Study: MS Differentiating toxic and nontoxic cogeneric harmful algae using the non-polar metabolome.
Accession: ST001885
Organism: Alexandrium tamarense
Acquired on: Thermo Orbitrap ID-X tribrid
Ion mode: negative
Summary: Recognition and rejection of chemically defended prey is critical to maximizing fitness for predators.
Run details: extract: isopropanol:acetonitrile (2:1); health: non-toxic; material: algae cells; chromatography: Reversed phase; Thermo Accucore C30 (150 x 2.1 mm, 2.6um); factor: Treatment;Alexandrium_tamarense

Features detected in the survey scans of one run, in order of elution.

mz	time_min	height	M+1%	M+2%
879.421	1.79	9.3e4	-	-
719.365	1.80	5.4e5	42	12
520.350	1.80	5.1e5	25	-
858.437	1.80	4.1e5	-	-
1039.512	1.80	3.6e5	-	-
623.274	1.80	2.9e5	27	-
1057.479	1.80	1.7e5	-	-
742.417	1.80	1.2e5	63	-
501.266	1.80	1.2e5	-	-
653.301	1.80	9.2e4	-	-
340.203	1.81	5.2e5	-	-
877.460	1.81	4.3e5	-	-
993.507	1.81	2.5e5	60	-
805.326	1.81	2.0e5	-	-
523.350	1.81	1.0e5	-	-
975.496	1.81	1.0e5	-	-
847.449	1.81	9.3e4	-	-
731.365	1.82	4.6e5	52	9
481.258	1.82	4.4e5	19	-
635.307	1.82	4.2e5	35	-
369.207	1.82	3.6e5	25	-
577.284	1.82	3.2e5	28	-
337.029	1.82	9.3e4	-	-
1040.516	1.83	2.2e5	-	-
629.258	1.83	2.1e5	24	-
741.260	1.83	1.4e5	-	-
967.491	1.83	1.3e5	42	-
655.168	1.83	1.1e5	-	-
675.248	1.83	1.1e5	-	-
571.288	1.83	1.1e5	-	-
634.359	1.83	9.4e4	-	-
608.380	1.84	2.0e5	-	-
367.216	1.84	1.4e5	-	-
515.266	1.84	1.3e5	-	-
671.200	1.84	1.1e5	-	-
813.443	1.84	1.1e5	-	-
756.433	1.85	3.7e5	60	-
933.450	1.85	1.0e5	-	-
504.072	1.85	2.2e5	-	-
909.449	1.85	2.0e5	64	-
721.380	1.85	1.6e5	60	-
672.203	1.85	1.0e5	-	-
725.379	1.86	4.6e5	45	-
1049.533	1.86	3.5e5	83	-
921.449	1.86	2.8e5	55	-
502.074	1.86	1.8e5	-	-
830.442	1.86	1.5e5	-	-
441.265	1.86	1.3e5	-	-
727.414	1.86	9.2e4	-	-
659.236	1.86	8.8e4	-	-
1068.547	1.86	8.8e4	-	-
875.444	1.87	4.1e5	59	-
973.426	1.87	2.8e5	52	-
519.274	1.87	2.0e5	44	-
418.263	1.87	1.8e5	-	-
1003.491	1.87	1.3e5	74	-
927.436	1.87	1.2e5	-	-
878.528	1.87	9.5e4	54	-
789.407	1.87	9.2e4	-	-
849.420	1.88	4.1e5	49	24
851.435	1.88	2.0e5	76	38
1263.360	1.88	2.0e5	82	-
362.237	1.88	1.9e5	-	-
861.434	1.88	1.8e5	59	-
847.358	1.88	1.6e5	45	-
867.431	1.88	1.3e5	-	-
673.338	1.88	1.2e5	-	-
971.411	1.88	1.1e5	87	-
411.242	1.88	1.1e5	-	-
295.228	1.88	1.0e5	-	-
723.352	1.88	9.1e4	-	-
829.438	1.89	2.7e5	-	-
757.511	1.89	1.9e5	52	-
1023.732	1.89	1.8e5	51	-
832.457	1.89	1.8e5	-	-
826.460	1.89	1.7e5	54	-
723.305	1.89	1.2e5	43	-
845.469	1.89	1.2e5	-	-
893.410	1.89	1.1e5	52	-
159.975	1.90	1.9e5	-	-
923.465	1.90	1.9e5	58	-
419.302	1.90	1.7e5	-	-
865.415	1.90	1.3e5	-	-
878.463	1.91	2.3e5	-	-
847.404	1.91	2.1e5	-	-
629.225	1.91	2.0e5	38	-
903.530	1.91	1.8e5	-	-
695.367	1.91	1.5e5	49	-
869.548	1.91	1.5e5	75	-
173.436	1.91	1.4e5	-	-
692.422	1.91	1.3e5	-	-
671.474	1.91	1.3e5	-	-
688.180	1.91	1.2e5	-	-
1191.643	1.91	1.1e5	-	-
407.187	1.91	1.1e5	-	-
820.424	1.91	1.0e5	-	-
713.503	1.91	9.7e4	-	-
599.299	1.91	9.4e4	-	-
1172.665	1.91	9.3e4	-	-
541.280	1.91	9.3e4	-	-
887.412	1.91	9.1e4	77	85
767.493	1.92	5.1e5	62	-
835.416	1.92	3.8e5	37	-
637.323	1.92	3.6e5	43	-
831.454	1.92	3.1e5	-	-
737.172	1.92	2.5e5	38	-
690.407	1.92	1.6e5	49	-
455.244	1.92	1.4e5	-	-
889.442	1.92	1.3e5	-	-
1189.629	1.92	1.3e5	-	-
885.397	1.92	1.3e5	46	57
823.543	1.92	1.2e5	-	-
815.459	1.92	1.2e5	-	-
1187.612	1.92	1.1e5	-	-
745.381	1.92	1.0e5	-	-
786.465	1.92	9.6e4	-	-
899.403	1.92	8.9e4	-	-
1153.651	1.93	3.5e5	68	-
717.396	1.93	3.3e5	56	42
367.231	1.93	2.8e5	-	-
681.419	1.93	2.2e5	57	-
1293.371	1.93	2.1e5	115	61
891.457	1.93	1.8e5	47	-
1151.635	1.93	1.7e5	76	-
264.161	1.93	1.6e5	-	-
783.162	1.93	1.4e5	61	-
673.299	1.93	1.1e5	-	-
399.218	1.93	1.1e5	-	-
743.346	1.93	1.0e5	-	-
653.301	1.93	9.0e4	-	-
875.384	1.94	3.1e5	39	30
439.286	1.94	2.4e5	33	-
1247.365	1.94	2.2e5	82	35
383.223	1.94	2.1e5	27	-
353.215	1.94	1.9e5	-	-
397.238	1.94	1.8e5	-	-
889.496	1.94	1.8e5	-	-
721.451	1.94	1.6e5	-	-
425.270	1.94	1.6e5	-	-
683.435	1.94	1.4e5	-	-
1067.544	1.94	1.2e5	-	-
895.473	1.94	1.1e5	-	-
904.479	1.94	9.0e4	-	-
672.185	1.95	5.2e5	24	-
851.447	1.95	4.2e5	41	19
739.394	1.95	3.6e5	44	-
536.345	1.95	3.1e5	36	-
1043.499	1.95	2.7e5	68	-
819.421	1.95	2.7e5	-	-
897.442	1.95	2.4e5	-	-
1051.549	1.95	2.2e5	81	-
897.373	1.95	2.2e5	77	-
297.222	1.95	1.9e5	-	-
417.211	1.95	1.9e5	-	-
881.546	1.95	9.8e4	-	-
483.274	1.95	9.3e4	-	-
644.401	1.95	9.1e4	-	-
969.556	1.96	1.7e5	61	-
606.385	1.96	1.5e5	-	-
658.417	1.96	1.4e5	-	-
646.381	1.96	1.4e5	-	-
727.394	1.96	1.3e5	-	-
732.454	1.96	1.2e5	75	-
863.470	1.96	9.9e4	-	-
723.396	1.96	9.3e4	-	-
895.426	1.97	2.6e5	-	-
1299.540	1.97	1.7e5	74	-
672.396	1.97	8.8e4	-	-
828.567	1.97	5.4e5	52	14
273.187	1.97	3.2e5	19	-
757.380	1.97	2.6e5	-	-
1041.484	1.97	9.3e4	-	-
699.381	1.98	3.1e5	35	-
544.290	1.98	1.5e5	-	-
474.331	1.98	1.2e5	-	-
1310.804	1.99	2.0e5	86	41
1078.746	1.99	1.3e5	-	-
674.412	1.99	1.3e5	-	-
730.438	1.99	1.2e5	41	-
1077.742	1.99	1.2e5	-	-
1199.755	1.99	1.0e5	-	-
457.260	1.99	9.2e4	-	-
696.433	1.99	9.2e4	-	-
956.559	1.99	9.1e4	-	-
461.364	2.00	3.5e5	-	-
476.303	2.00	2.2e5	-	-
1091.720	2.00	1.7e5	49	-
255.233	2.00	1.6e5	-	-
507.370	2.00	1.5e5	-	-
530.868	2.00	9.9e4	-	-
771.396	2.01	5.1e5	44	-
429.286	2.01	3.6e5	27	-
1654.089	2.01	1.8e5	127	90
805.438	2.01	1.5e5	-	-
951.497	2.01	1.3e5	-	-
718.954	2.01	1.1e5	-	-
521.290	2.01	9.8e4	-	-
648.343	2.01	9.6e4	-	-
453.265	2.01	9.6e4	-	-
1013.703	2.01	9.1e4	-	-
756.454	2.02	2.6e5	51	-
1083.753	2.02	1.9e5	67	-
1496.890	2.02	1.1e5	-	-
445.260	2.02	1.0e5	-	-
381.231	2.03	3.7e5	23	-
629.348	2.03	2.9e5	36	-
636.396	2.03	1.5e5	-	-
747.396	2.03	1.4e5	54	-
1198.751	2.03	1.3e5	-	-
796.464	2.03	1.2e5	-	-
605.317	2.03	1.1e5	-	-
692.459	2.03	1.1e5	-	-
712.428	2.03	1.0e5	-	-
333.220	2.04	4.3e5	27	42
711.315	2.04	2.5e5	51	38
706.438	2.04	2.4e5	47	-
769.441	2.04	1.6e5	44	-
738.444	2.04	1.3e5	-	-
395.244	2.04	1.1e5	-	-
351.008	2.04	9.8e4	-	-
450.359	2.04	9.2e4	-	-
646.417	2.05	4.4e5	44	-
759.396	2.05	3.7e5	40	-
700.428	2.05	2.2e5	38	-
883.451	2.05	1.8e5	41	-
702.443	2.05	1.6e5	55	-
698.448	2.05	1.5e5	-	-
689.246	2.05	1.5e5	57	-
911.442	2.05	1.1e5	-	-
877.415	2.05	1.1e5	-	-
878.528	2.05	1.1e5	-	-
628.406	2.05	1.1e5	-	-
887.480	2.06	4.6e5	54	-
879.431	2.06	3.1e5	86	31
714.443	2.06	1.0e5	-	-
1004.544	2.06	1.0e5	76	-
734.186	2.07	3.8e5	50	20
863.482	2.07	2.8e5	-	-
761.412	2.07	2.8e5	37	-
949.481	2.07	1.7e5	56	-
1128.541	2.07	1.6e5	88	-
1174.547	2.07	1.3e5	-	-
665.325	2.07	1.2e5	-	-
845.460	2.07	9.4e4	-	-
789.331	2.08	5.5e5	51	-
383.328	2.08	5.0e5	29	-
425.258	2.08	4.9e5	25	-
889.496	2.08	2.8e5	48	-
697.396	2.08	1.5e5	-	-
636.352	2.08	1.4e5	-	-
632.401	2.08	1.3e5	-	-
640.407	2.08	1.2e5	-	-
895.474	2.08	1.0e5	-	-
789.410	2.08	9.3e4	-	-
469.285	2.08	3.4e5	-	-
589.323	2.08	1.9e5	-	-
756.491	2.08	1.8e5	65	-
746.359	2.08	1.7e5	79	-
1083.490	2.08	1.3e5	75	-
341.004	2.08	1.2e5	-	-
707.161	2.08	1.1e5	-	-
678.407	2.08	9.5e4	-	-
851.436	2.08	9.1e4	-	-
809.436	2.09	3.0e5	45	-
688.180	2.09	2.6e5	-	-
963.496	2.09	2.4e5	51	-
538.316	2.09	2.4e5	36	-
885.465	2.09	2.4e5	56	-
401.255	2.09	2.2e5	-	-
939.383	2.09	1.7e5	-	-
381.247	2.09	1.6e5	-	-
871.417	2.09	1.5e5	-	-
938.549	2.09	1.5e5	-	-
869.402	2.09	1.4e5	-	-
901.461	2.09	1.2e5	-	-
835.440	2.09	1.1e5	-	-
948.533	2.09	1.1e5	-	-
923.457	2.09	1.0e5	-	-
983.484	2.09	1.0e5	-	-
660.396	2.09	1.0e5	-	-
367.231	2.09	1.0e5	-	-
744.437	2.09	9.0e4	-	-
611.470	2.10	5.4e5	-	-
670.417	2.10	5.0e5	43	-
713.331	2.10	4.0e5	38	35
790.511	2.10	3.8e5	46	-
1279.355	2.10	3.0e5	101	53
513.311	2.10	2.7e5	20	-
1043.499	2.10	2.3e5	-	-
413.270	2.10	2.2e5	28	-
775.430	2.10	2.1e5	39	-
375.236	2.10	2.0e5	-	-
833.425	2.10	2.0e5	-	-
1113.464	2.10	1.7e5	-	-
849.420	2.10	1.6e5	-	-
401.235	2.10	1.6e5	-	-
893.458	2.10	1.6e5	60	-
987.515	2.10	1.5e5	85	-
610.473	2.10	1.5e5	-	-
903.475	2.10	1.4e5	-	-
807.457	2.10	1.3e5	-	-
644.401	2.10	1.2e5	-	-
952.499	2.10	1.0e5	-	-
909.488	2.10	9.4e4	61	-
489.278	2.11	5.6e5	33	-
841.438	2.11	4.9e5	59	-
642.174	2.11	4.0e5	28	-
881.446	2.11	3.5e5	69	42
922.554	2.11	2.4e5	-	-
439.286	2.11	2.3e5	-	-
746.470	2.11	1.9e5	-	-
785.437	2.11	1.9e5	-	-
739.394	2.11	1.7e5	-	-
648.396	2.11	1.5e5	-	-
957.431	2.11	1.5e5	67	-
836.517	2.11	1.3e5	57	-
796.485	2.11	1.3e5	-	-
401.164	2.11	1.2e5	-	-
562.359	2.11	1.1e5	-	-
433.274	2.11	9.8e4	-	-
1072.534	2.11	9.2e4	-	-
156.981	2.11	9.1e4	-	-
455.317	2.12	2.8e5	30	-
791.426	2.12	2.3e5	40	-
742.475	2.12	1.3e5	-	-
391.001	2.12	1.3e5	-	-
501.287	2.12	1.3e5	-	-
437.247	2.12	1.3e5	-	-
903.415	2.12	1.1e5	-	-
939.475	2.12	9.7e4	-	-
601.029	2.12	9.1e4	80	-
854.542	2.13	5.4e5	66	-
862.533	2.13	5.1e5	46	-
401.270	2.13	3.6e5	41	-
719.257	2.13	2.6e5	44	-
915.416	2.13	2.4e5	42	-
341.212	2.13	1.9e5	-	-
940.564	2.13	1.9e5	-	-
1269.530	2.13	1.9e5	89	-
696.433	2.13	1.7e5	-	-
740.434	2.13	1.6e5	-	-
785.412	2.13	1.5e5	59	-
447.276	2.13	1.5e5	-	-
905.491	2.13	1.5e5	54	-
421.275	2.13	1.2e5	-	-
959.502	2.13	1.2e5	-	-
740.459	2.13	1.1e5	-	-
866.466	2.13	1.1e5	-	-
505.011	2.13	1.0e5	-	-
769.450	2.13	1.0e5	-	-
987.497	2.14	5.0e5	48	-
662.346	2.14	4.1e5	37	-
787.428	2.14	2.5e5	-	-
678.443	2.14	2.5e5	-	-
669.184	2.14	2.3e5	33	-
719.140	2.14	2.1e5	-	-
511.269	2.14	1.9e5	-	-
723.417	2.14	1.8e5	-	-
772.501	2.14	1.5e5	61	-
972.554	2.14	1.5e5	-	-
941.491	2.14	1.3e5	-	-
617.354	2.14	1.1e5	-	-
721.137	2.14	9.8e4	-	-
962.564	2.15	3.8e5	60	-
877.461	2.15	3.3e5	-	-
966.541	2.15	2.6e5	73	-
744.454	2.15	2.3e5	38	48
923.557	2.15	1.4e5	-	-
385.238	2.15	1.3e5	-	-
799.512	2.15	1.1e5	-	-
720.352	2.16	5.4e5	46	-
197.808	2.16	2.8e5	-	-
903.440	2.16	2.5e5	43	-
588.375	2.16	2.4e5	46	-
173.436	2.16	2.0e5	-	-
865.462	2.16	1.6e5	-	-
168.836	2.16	1.5e5	-	-
799.428	2.16	1.4e5	-	-
505.354	2.16	1.3e5	-	-
736.464	2.16	1.2e5	-	-
960.546	2.16	1.1e5	-	-
800.516	2.16	9.6e4	-	-
686.448	2.17	4.5e5	35	-
395.247	2.17	4.0e5	-	-
788.496	2.17	3.8e5	45	-
866.510	2.17	3.4e5	46	-
170.833	2.17	1.9e5	-	-
865.551	2.17	1.9e5	-	-
195.811	2.17	1.9e5	-	-
172.830	2.17	1.2e5	-	-
204.989	2.17	1.1e5	-	-
672.433	2.17	9.8e4	-	-
655.370	2.18	3.2e5	-	-
839.454	2.18	2.3e5	-	-
765.410	2.18	1.5e5	-	-
1797.979	2.18	1.4e5	-	-
1264.759	2.18	1.1e5	-	-
988.963	2.18	9.7e4	-	-
200.859	2.18	8.8e4	-	-
906.559	2.19	3.1e5	60	-
